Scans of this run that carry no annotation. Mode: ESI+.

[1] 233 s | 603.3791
89.060, 14 | 125.096, 3 | 133.084, 12 | 177.116, 2 | 180.101, 8 | 189.112, 2 | 197.116, 3 | 209.108, 2 | 215.127, 100 | 216.130, 14 | 259.154, 13 | 301.154, 2 | 303.178, 19 | 329.191, 2 | 347.211, 4 | 348.209, 2 | 391.232, 3 | 567.336, 14 | 568.340, 5 | 585.347, 19 | 586.345, 3 | 603.379, 17

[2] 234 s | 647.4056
89.058, 10 | 97.102, 2 | 133.085, 10 | 171.100, 2 | 177.110, 4 | 197.115, 6 | 215.126, 100 | 216.130, 11 | 241.145, 3 | 259.155, 17 | 260.153, 5 | 303.180, 14 | 347.213, 4 | 391.233, 2 | 611.365, 6 | 612.372, 3 | 629.376, 14 | 630.377, 4 | 647.405, 28

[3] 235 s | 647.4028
87.043, 2 | 89.059, 14 | 125.095, 3 | 133.085, 15 | 135.082, 3 | 177.105, 3 | 197.118, 7 | 215.127, 100 | 216.131, 13 | 241.141, 3 | 259.152, 17 | 260.154, 2 | 261.160, 2 | 303.180, 14 | 347.205, 6 | 391.229, 4 | 417.259, 3 | 611.363, 9 | 612.361, 3 | 629.375, 14 | 630.377, 5 | 647.402, 22

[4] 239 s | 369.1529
83.084, 10 | 86.095, 13 | 107.081, 9 | 169.101, 11 | 173.092, 10 | 209.145, 10 | 213.116, 14 | 247.733, 13 | 249.121, 9 | 250.110, 13 | 285.138, 10 | 289.225, 11 | 305.205, 10 | 306.110, 12 | 309.134, 19 | 309.383, 9 | 321.109, 11 | 341.172, 11 | 349.191, 13 | 367.171, 10 | 367.221, 14 | 369.150, 100

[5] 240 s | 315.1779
123.043, 9 | 152.072, 9 | 167.097, 11 | 179.101, 9 | 179.186, 12 | 190.118, 10 | 192.095, 9 | 199.124, 12 | 212.201, 18 | 213.098, 9 | 215.112, 8 | 227.120, 15 | 229.134, 46 | 257.131, 14 | 259.010, 8 | 289.154, 18 | 295.205, 9 | 299.133, 19 | 301.155, 12 | 313.184, 15 | 313.257, 10 | 315.176, 100

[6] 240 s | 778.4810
89.060, 16 | 90.061, 3 | 131.070, 3 | 133.085, 9 | 159.097, 3 | 177.110, 12 | 215.126, 100 | 216.129, 7 | 241.145, 9 | 242.154, 4 | 243.155, 3 | 259.153, 12 | 285.172, 4 | 303.180, 6 | 304.179, 4 | 347.210, 6 | 391.234, 3 | 679.428, 3 | 744.449, 4 | 761.442, 5 | 762.452, 4 | 778.482, 72

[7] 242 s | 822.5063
81.033, 3 | 89.058, 11 | 133.084, 7 | 177.111, 17 | 197.117, 8 | 215.128, 75 | 216.133, 12 | 259.152, 11 | 260.151, 4 | 283.142, 3 | 303.178, 19 | 347.208, 13 | 369.231, 8 | 534.006, 3 | 723.453, 6 | 764.728, 4 | 787.469, 4 | 788.477, 5 | 805.483, 7 | 807.467, 4 | 819.389, 3 | 822.510, 100

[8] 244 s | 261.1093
85.027, 2 | 86.096, 2 | 98.983, 1 | 110.063, 2 | 139.114, 2 | 143.128, 2 | 159.149, 2 | 181.092, 3 | 197.117, 2 | 202.107, 1 | 219.081, 1 | 242.909, 2 | 261.109, 100

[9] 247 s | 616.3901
133.084, 23 | 139.115, 31 | 177.109, 17 | 210.116, 18 | 229.146, 98 | 244.925, 18 | 246.921, 25 | 247.928, 19 | 262.785, 18 | 265.160, 20 | 288.998, 20 | 290.927, 16 | 331.956, 23 | 361.225, 17 | 393.971, 18 | 433.220, 17 | 455.987, 19 | 477.985, 17 | 540.008, 32 | 600.373, 26 | 614.359, 16 | 616.395, 100

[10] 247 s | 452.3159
89.058, 6 | 110.069, 7 | 133.087, 7 | 134.112, 5 | 156.077, 16 | 170.154, 20 | 171.157, 7 | 209.133, 6 | 244.148, 5 | 352.293, 6 | 355.272, 11 | 395.267, 7 | 395.300, 7 | 397.310, 10 | 406.305, 12 | 413.310, 11 | 431.312, 9 | 432.314, 10 | 433.314, 5 | 433.330, 6 | 434.203, 7 | 452.312, 100

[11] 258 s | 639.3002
87.043, 9 | 133.087, 11 | 220.101, 7 | 232.103, 6 | 243.148, 7 | 257.129, 9 | 288.146, 10 | 295.709, 7 | 301.153, 63 | 302.153, 11 | 328.143, 22 | 346.184, 8 | 355.161, 8 | 356.197, 6 | 367.165, 10 | 401.169, 6 | 413.166, 6 | 429.167, 52 | 430.159, 10 | 431.175, 34 | 516.235, 21 | 639.303, 100

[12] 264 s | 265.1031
87.042, 11 | 115.113, 14 | 119.082, 5 | 120.082, 20 | 133.085, 6 | 144.078, 8 | 173.153, 8 | 189.036, 7 | 190.064, 9 | 190.127, 16 | 194.117, 39 | 221.127, 5 | 221.209, 8 | 234.080, 6 | 244.144, 9 | 247.120, 10 | 254.152, 16 | 265.104, 100

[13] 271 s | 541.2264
89.063, 29 | 105.069, 18 | 142.025, 17 | 157.100, 17 | 173.133, 23 | 215.122, 17 | 216.130, 13 | 221.144, 14 | 241.097, 13 | 301.135, 23 | 351.213, 14 | 361.157, 18 | 378.221, 14 | 441.340, 21 | 481.201, 23 | 481.235, 15 | 529.586, 15 | 538.381, 23 | 539.206, 13 | 539.254, 33 | 539.341, 21 | 541.223, 100

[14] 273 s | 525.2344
131.083, 15 | 133.098, 12 | 145.100, 14 | 147.116, 12 | 159.115, 21 | 187.149, 15 | 239.166, 17 | 283.241, 15 | 291.178, 19 | 325.201, 12 | 327.236, 12 | 341.370, 12 | 405.193, 27 | 419.226, 13 | 453.308, 14 | 454.304, 15 | 465.214, 19 | 467.237, 13 | 490.323, 13 | 506.352, 13 | 509.353, 29 | 525.227, 100

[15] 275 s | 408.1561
93.067, 11 | 147.040, 10 | 204.060, 10 | 205.080, 36 | 215.120, 10 | 217.071, 19 | 219.035, 10 | 230.123, 10 | 235.089, 13 | 239.181, 10 | 243.176, 10 | 263.081, 91 | 264.085, 32 | 281.088, 56 | 282.096, 11 | 291.073, 17 | 309.087, 23 | 327.388, 10 | 389.281, 13 | 390.269, 14 | 405.277, 11 | 408.159, 100

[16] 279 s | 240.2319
95.087, 2 | 105.035, 4 | 109.098, 4 | 124.891, 3 | 133.086, 4 | 134.975, 3 | 135.077, 5 | 183.173, 5 | 184.208, 2 | 195.135, 3 | 209.781, 5 | 222.164, 9 | 229.069, 4 | 240.233, 100

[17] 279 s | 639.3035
160.928, 9 | 162.131, 10 | 166.091, 9 | 218.106, 9 | 267.152, 10 | 273.156, 20 | 289.162, 10 | 300.139, 17 | 301.152, 67 | 302.158, 12 | 329.154, 27 | 429.164, 49 | 430.169, 15 | 431.185, 55 | 516.236, 20 | 517.239, 11 | 635.412, 12 | 636.362, 11 | 636.412, 15 | 637.387, 30 | 637.629, 10 | 639.302, 100

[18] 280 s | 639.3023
89.063, 10 | 124.075, 9 | 133.069, 7 | 133.085, 7 | 218.078, 8 | 242.141, 8 | 257.126, 11 | 272.833, 9 | 301.156, 48 | 339.169, 8 | 429.163, 20 | 430.161, 7 | 431.183, 16 | 432.199, 13 | 516.232, 18 | 517.231, 9 | 635.398, 8 | 636.394, 7 | 637.327, 13 | 637.369, 16 | 637.412, 11 | 639.301, 100

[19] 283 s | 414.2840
76.039, 9 | 81.070, 17 | 83.049, 9 | 96.087, 9 | 107.083, 12 | 140.074, 9 | 144.095, 22 | 145.119, 10 | 147.075, 9 | 149.134, 11 | 159.113, 14 | 200.154, 9 | 207.140, 11 | 297.310, 9 | 315.140, 14 | 323.268, 13 | 353.172, 9 | 357.291, 11 | 366.255, 15 | 412.283, 10 | 412.364, 11 | 414.284, 100

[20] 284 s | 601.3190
155.105, 7 | 171.079, 4 | 177.120, 4 | 180.037, 4 | 215.125, 5 | 255.147, 5 | 260.147, 4 | 322.187, 4 | 325.187, 4 | 338.205, 4 | 359.203, 4 | 363.184, 4 | 436.978, 4 | 459.521, 6 | 463.275, 5 | 560.821, 4 | 583.314, 4 | 598.329, 4 | 599.274, 28 | 599.339, 6 | 599.385, 5 | 601.317, 100

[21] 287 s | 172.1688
88.075, 7 | 100.056, 6 | 100.074, 9 | 102.090, 8 | 105.095, 6 | 127.113, 13 | 131.933, 7 | 172.166, 100

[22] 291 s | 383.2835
171.137, 100 | 172.140, 15 | 365.256, 10 | 366.258, 2

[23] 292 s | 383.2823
133.085, 2 | 171.137, 100 | 172.141, 15 | 365.253, 12

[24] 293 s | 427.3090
89.059, 3 | 133.085, 2 | 171.137, 100 | 172.141, 11 | 409.278, 13 | 410.282, 3

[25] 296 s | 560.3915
89.059, 5 | 133.085, 6 | 171.137, 100 | 172.141, 11 | 177.111, 3 | 541.358, 24 | 542.361, 7 | 558.385, 52 | 560.394, 3

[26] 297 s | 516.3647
89.059, 4 | 133.085, 4 | 171.137, 100 | 172.141, 11 | 497.332, 18 | 498.334, 5 | 514.359, 24

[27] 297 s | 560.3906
89.058, 5 | 133.085, 6 | 171.137, 100 | 172.140, 12 | 177.111, 2 | 541.358, 19 | 542.362, 6 | 558.385, 41 | 560.389, 2

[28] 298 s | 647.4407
89.059, 6 | 133.085, 7 | 171.137, 100 | 172.141, 12 | 177.112, 3 | 629.412, 17 | 630.413, 7 | 647.441, 28

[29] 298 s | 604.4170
89.059, 6 | 133.085, 6 | 171.137, 100 | 172.141, 11 | 177.111, 3 | 585.385, 18 | 586.386, 6 | 602.411, 55 | 604.417, 3

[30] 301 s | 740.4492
171.136, 4 | 172.140, 2 | 595.335, 4 | 737.496, 2 | 740.450, 100

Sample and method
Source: Homo sapiens
Acquired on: maXis impact HD
Material: stool (fecal swab)
Method: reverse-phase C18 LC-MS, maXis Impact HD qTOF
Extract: 90% ethanol-water
Study: American Gut Phase 1 - Metabolomics
